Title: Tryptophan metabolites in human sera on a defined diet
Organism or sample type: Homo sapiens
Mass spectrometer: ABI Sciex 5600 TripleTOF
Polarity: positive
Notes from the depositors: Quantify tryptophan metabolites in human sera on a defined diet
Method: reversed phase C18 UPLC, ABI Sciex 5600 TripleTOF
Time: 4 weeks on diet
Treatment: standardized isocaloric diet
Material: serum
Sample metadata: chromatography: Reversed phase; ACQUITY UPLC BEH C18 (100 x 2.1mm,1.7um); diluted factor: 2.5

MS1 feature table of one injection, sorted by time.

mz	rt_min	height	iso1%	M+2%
275.191	9.66	1.1e2	-	-
303.918	9.66	7.9e1	-	-
289.173	9.66	7.7e1	-	-
263.153	9.70	1.4e2	-	-
241.128	9.70	1.3e2	-	-
258.913	9.70	7.6e1	-	-
172.010	9.70	6.2e1	-	-
167.932	9.70	5.8e1	-	-
123.127	9.70	5.2e1	-	-
350.293	9.74	6.5e2	-	-
358.149	9.74	3.5e2	-	-
283.220	9.74	2.4e2	-	-
132.015	9.74	7.2e1	-	-
163.091	9.74	6.7e1	-	-
237.138	9.78	1.9e2	-	-
355.214	9.78	1.6e2	-	-
155.017	9.78	8.0e1	-	-
186.240	9.78	6.3e1	-	-
191.125	9.81	3.3e2	-	-
285.198	9.81	2.1e2	-	-
369.319	9.85	1.8e2	-	-
389.290	9.89	1.8e2	-	-
207.121	9.89	1.7e2	-	-
139.998	9.89	1.5e2	-	-
182.980	9.89	1.2e2	-	-
203.073	9.89	1.1e2	-	-
367.343	9.89	7.5e1	-	-
351.271	9.89	7.4e1	-	-
179.161	9.93	7.3e2	-	-
95.092	9.93	4.5e2	-	-
225.135	9.93	2.3e2	-	-
281.168	9.93	2.3e2	-	-
196.189	9.93	1.9e2	-	-
269.202	9.93	1.6e2	-	-
133.113	9.93	1.4e2	-	-
171.161	9.93	1.1e2	-	-
257.166	9.93	6.3e1	-	-
124.975	9.97	7.1e2	-	-
98.968	9.97	6.3e2	-	-
217.128	9.97	5.7e2	13	-
157.137	9.97	5.4e2	-	-
171.118	9.97	4.2e2	-	-
307.233	9.97	3.9e2	-	-
208.965	9.97	3.5e2	-	-
277.248	9.97	3.3e2	-	-
307.183	9.97	3.2e2	-	-
213.131	9.97	2.8e2	-	-
234.116	9.97	2.7e2	-	-
221.139	9.97	2.2e2	-	-
210.133	9.97	1.7e2	-	-
237.175	9.97	1.7e2	-	-
165.143	9.97	1.6e2	-	-
223.156	9.97	1.6e2	-	-
353.357	9.97	1.6e2	-	-
143.120	9.97	1.4e2	-	-
221.176	9.97	1.4e2	-	-
211.153	9.97	1.4e2	-	-
144.115	9.97	1.4e2	-	-
141.104	9.97	1.4e2	-	-
336.166	9.97	1.3e2	-	-
101.971	9.97	1.3e2	-	-
110.969	9.97	1.3e2	-	-
98.991	9.97	1.3e2	-	-
205.143	9.97	1.2e2	-	-
130.098	9.97	1.1e2	-	-
144.079	9.97	8.6e1	-	-
132.077	9.97	8.3e1	-	-
177.145	9.97	8.0e1	-	-
153.105	10.01	6.8e2	-	-
135.092	10.01	5.1e2	-	-
109.110	10.01	3.6e2	-	-
107.094	10.01	3.1e2	-	-
97.973	10.01	2.8e2	-	-
139.124	10.01	2.4e2	-	-
433.325	10.01	2.1e2	-	-
79.026	10.01	1.6e2	-	-
371.355	10.01	1.5e2	-	-
90.514	10.01	1.1e2	-	-
93.077	10.01	9.8e1	-	-
195.156	10.01	9.7e1	-	-
102.020	10.01	8.0e1	-	-
99.052	10.01	7.4e1	-	-
113.043	10.01	6.4e1	-	-
223.121	10.01	6.3e1	-	-
117.944	10.04	6.6e2	-	-
153.142	10.04	6.4e2	-	-
100.964	10.04	3.2e2	-	-
159.978	10.04	3.0e2	-	-
295.188	10.04	2.9e2	-	-
163.127	10.04	2.6e2	-	-
135.128	10.04	2.5e2	-	-
142.978	10.04	2.0e2	-	-
223.192	10.04	2.0e2	-	-
53.016	10.08	3.0e2	-	-
69.998	10.08	2.1e2	-	-
274.121	10.08	8.5e1	-	-
393.318	10.16	7.6e2	-	-
126.975	10.16	3.8e2	-	-
267.151	10.16	2.8e2	19	-
392.332	10.16	1.1e2	-	-
